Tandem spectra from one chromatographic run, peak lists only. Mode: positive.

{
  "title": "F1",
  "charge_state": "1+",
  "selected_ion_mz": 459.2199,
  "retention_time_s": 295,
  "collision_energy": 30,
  "mz_array": [59.0602, 72.0121, 88.1119, 123.0415, 271.1177, 412.6576],
  "intensity_array": [999, 439, 675, 540, 335, 370]
}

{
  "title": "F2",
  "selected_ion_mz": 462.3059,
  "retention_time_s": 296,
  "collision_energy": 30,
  "mz_array": [59.0602, 88.1120, 99.0438, 102.1277, 400.2161],
  "intensity_array": [623, 999, 466, 879, 345]
}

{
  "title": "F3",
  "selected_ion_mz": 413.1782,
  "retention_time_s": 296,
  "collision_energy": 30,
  "mz_array": [59.0604, 62.9229, 88.1126, 148.8811, 171.0057, 189.0164, 286.9723, 288.1729, 301.1406, 301.1812],
  "intensity_array": [151, 58, 78, 58, 147, 246, 58, 57, 999, 88]
}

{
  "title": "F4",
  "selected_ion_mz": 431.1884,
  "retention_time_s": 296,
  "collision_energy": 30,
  "mz_array": [59.0603, 84.9256, 88.1122, 145.9605, 228.7585, 244.7818, 290.9168],
  "intensity_array": [999, 385, 500, 391, 428, 372, 331]
}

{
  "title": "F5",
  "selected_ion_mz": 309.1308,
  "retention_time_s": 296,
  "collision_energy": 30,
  "mz_array": [52.4125, 86.8324, 119.9541, 169.0863, 309.1302],
  "intensity_array": [904, 773, 732, 958, 999]
}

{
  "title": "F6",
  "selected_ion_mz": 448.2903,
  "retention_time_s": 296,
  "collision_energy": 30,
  "mz_array": [50.1649, 51.7438, 52.7327, 54.1037, 58.8365, 59.0604, 65.2985, 73.0275, 79.4621, 88.1118],
  "intensity_array": [190, 176, 194, 191, 203, 417, 200, 179, 222, 999]
}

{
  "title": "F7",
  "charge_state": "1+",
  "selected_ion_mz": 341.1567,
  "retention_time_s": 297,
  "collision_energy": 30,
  "mz_array": [71.9635, 95.0856, 183.0636, 209.0777, 341.1521],
  "intensity_array": [443, 480, 498, 507, 999]
}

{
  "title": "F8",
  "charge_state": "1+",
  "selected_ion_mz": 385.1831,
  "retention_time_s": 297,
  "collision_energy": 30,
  "mz_array": [88.1120, 97.0648, 109.0646, 123.0414, 184.0731, 346.7808],
  "intensity_array": [596, 682, 747, 999, 693, 462]
}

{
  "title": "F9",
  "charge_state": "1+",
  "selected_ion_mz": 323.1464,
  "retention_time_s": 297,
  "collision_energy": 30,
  "mz_array": [95.0834, 138.6543, 177.5958, 183.8896, 323.1437],
  "intensity_array": [520, 502, 512, 478, 999]
}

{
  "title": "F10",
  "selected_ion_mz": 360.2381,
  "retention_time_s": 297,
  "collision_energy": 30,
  "mz_array": [88.1119, 98.0981, 146.7242],
  "intensity_array": [999, 457, 493]
}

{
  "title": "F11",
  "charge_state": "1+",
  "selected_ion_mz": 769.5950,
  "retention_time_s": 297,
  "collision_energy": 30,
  "mz_array": [184.0727, 379.3205, 413.2655, 414.2679],
  "intensity_array": [999, 164, 409, 90]
}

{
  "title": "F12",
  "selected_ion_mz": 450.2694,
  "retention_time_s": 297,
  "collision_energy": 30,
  "mz_array": [59.0603, 60.0808, 71.0859, 88.1120, 99.0439, 101.0592, 123.0810, 151.8859, 210.9548, 318.0804, 341.3057],
  "intensity_array": [999, 789, 327, 919, 324, 315, 355, 281, 318, 286, 645]
}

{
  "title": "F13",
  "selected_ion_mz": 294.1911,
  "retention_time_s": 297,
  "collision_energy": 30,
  "mz_array": [55.7840, 59.4327, 66.2676, 106.0107, 106.3435, 111.1362, 225.7486, 265.4794],
  "intensity_array": [850, 756, 999, 768, 824, 888, 829, 847]
}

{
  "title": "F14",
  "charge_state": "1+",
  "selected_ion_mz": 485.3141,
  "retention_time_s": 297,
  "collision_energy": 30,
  "mz_array": [84.0803, 166.1587, 231.0851, 231.1162, 366.7343, 396.3037, 449.3370, 485.3124],
  "intensity_array": [604, 500, 259, 369, 278, 265, 443, 999]
}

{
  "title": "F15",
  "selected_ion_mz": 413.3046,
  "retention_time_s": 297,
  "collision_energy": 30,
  "mz_array": [59.0606, 171.0051, 177.0938, 189.0164, 301.1407, 304.1927, 354.9567],
  "intensity_array": [164, 192, 66, 287, 999, 72, 89]
}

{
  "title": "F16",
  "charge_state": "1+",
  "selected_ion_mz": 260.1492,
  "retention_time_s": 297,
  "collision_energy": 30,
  "mz_array": [68.8340, 75.6483, 76.4035, 87.7984, 225.1125],
  "intensity_array": [775, 762, 891, 782, 999]
}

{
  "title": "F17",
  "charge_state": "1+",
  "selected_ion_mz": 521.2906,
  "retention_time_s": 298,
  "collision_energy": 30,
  "mz_array": [59.0603, 120.0572, 485.3141],
  "intensity_array": [325, 999, 906]
}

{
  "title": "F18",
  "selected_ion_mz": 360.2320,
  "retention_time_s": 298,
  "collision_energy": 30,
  "mz_array": [88.1118, 143.9409, 157.9673, 174.8389, 360.2320],
  "intensity_array": [39, 17, 15, 16, 999]
}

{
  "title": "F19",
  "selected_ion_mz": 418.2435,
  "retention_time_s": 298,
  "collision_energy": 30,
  "mz_array": [51.6311, 88.1120, 97.0645, 133.0758],
  "intensity_array": [286, 999, 293, 376]
}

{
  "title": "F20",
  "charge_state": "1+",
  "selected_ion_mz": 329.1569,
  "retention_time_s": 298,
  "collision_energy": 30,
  "mz_array": [58.8013, 66.2244, 174.9208, 194.9663, 329.1563],
  "intensity_array": [577, 596, 702, 657, 999]
}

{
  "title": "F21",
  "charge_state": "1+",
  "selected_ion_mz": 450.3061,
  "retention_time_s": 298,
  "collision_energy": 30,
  "mz_array": [59.0605, 60.0808, 88.1120, 97.0649, 270.1231, 341.3055],
  "intensity_array": [709, 876, 999, 344, 302, 478]
}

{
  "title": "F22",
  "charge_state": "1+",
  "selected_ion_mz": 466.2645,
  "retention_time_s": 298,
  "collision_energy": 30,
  "mz_array": [74.0963, 86.0687, 88.1121, 181.0295],
  "intensity_array": [521, 426, 999, 507]
}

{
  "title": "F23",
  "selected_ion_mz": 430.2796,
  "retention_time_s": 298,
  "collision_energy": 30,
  "mz_array": [59.0601, 88.1120, 121.1012, 329.3701],
  "intensity_array": [368, 999, 334, 302]
}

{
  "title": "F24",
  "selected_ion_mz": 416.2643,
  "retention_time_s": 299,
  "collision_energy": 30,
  "mz_array": [59.0603, 79.3762, 88.1120, 88.1829, 119.0855, 129.3177],
  "intensity_array": [433, 331, 999, 251, 288, 275]
}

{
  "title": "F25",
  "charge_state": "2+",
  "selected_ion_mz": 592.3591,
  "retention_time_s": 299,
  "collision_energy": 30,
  "mz_array": [228.0690, 248.2114, 493.8287, 558.6822],
  "intensity_array": [817, 804, 769, 999]
}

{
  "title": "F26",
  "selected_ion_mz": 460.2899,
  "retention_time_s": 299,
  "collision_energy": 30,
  "mz_array": [59.0604, 88.1119, 119.0856, 244.7917],
  "intensity_array": [563, 893, 999, 342]
}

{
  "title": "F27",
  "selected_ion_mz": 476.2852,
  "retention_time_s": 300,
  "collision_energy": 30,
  "mz_array": [57.8505, 67.8695, 88.1119, 165.0751],
  "intensity_array": [404, 436, 999, 457]
}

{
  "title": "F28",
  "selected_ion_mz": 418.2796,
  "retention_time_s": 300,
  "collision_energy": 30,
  "mz_array": [74.0047, 88.1118, 97.0649, 133.0763, 235.7463, 286.2208],
  "intensity_array": [425, 999, 383, 856, 341, 344]
}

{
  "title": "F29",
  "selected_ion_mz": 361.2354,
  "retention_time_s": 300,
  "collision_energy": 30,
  "mz_array": [60.3747, 63.7608, 68.7874, 73.1169, 96.3770, 136.4453, 200.7341, 352.9951, 361.2346],
  "intensity_array": [48, 40, 41, 50, 46, 49, 37, 44, 999]
}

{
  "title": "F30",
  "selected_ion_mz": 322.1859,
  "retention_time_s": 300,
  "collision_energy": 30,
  "mz_array": [51.7607, 82.8084, 84.2914, 104.3661, 106.6931, 112.4008, 275.0107],
  "intensity_array": [810, 745, 839, 996, 866, 923, 999]
}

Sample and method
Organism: Caenorhabditis elegans
Instrument: Thermo Orbitrap ID-X Tribrid
Method: positive mode lipidomics, C18
Medium: NGM plates with OP50, 51 mM NaCl
Material: whole worms (day 1 adults)
Time: day 1 adult
Genotype: osm-8(dr170) mutant
This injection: sample source: C.Elegans tissue
Dataset: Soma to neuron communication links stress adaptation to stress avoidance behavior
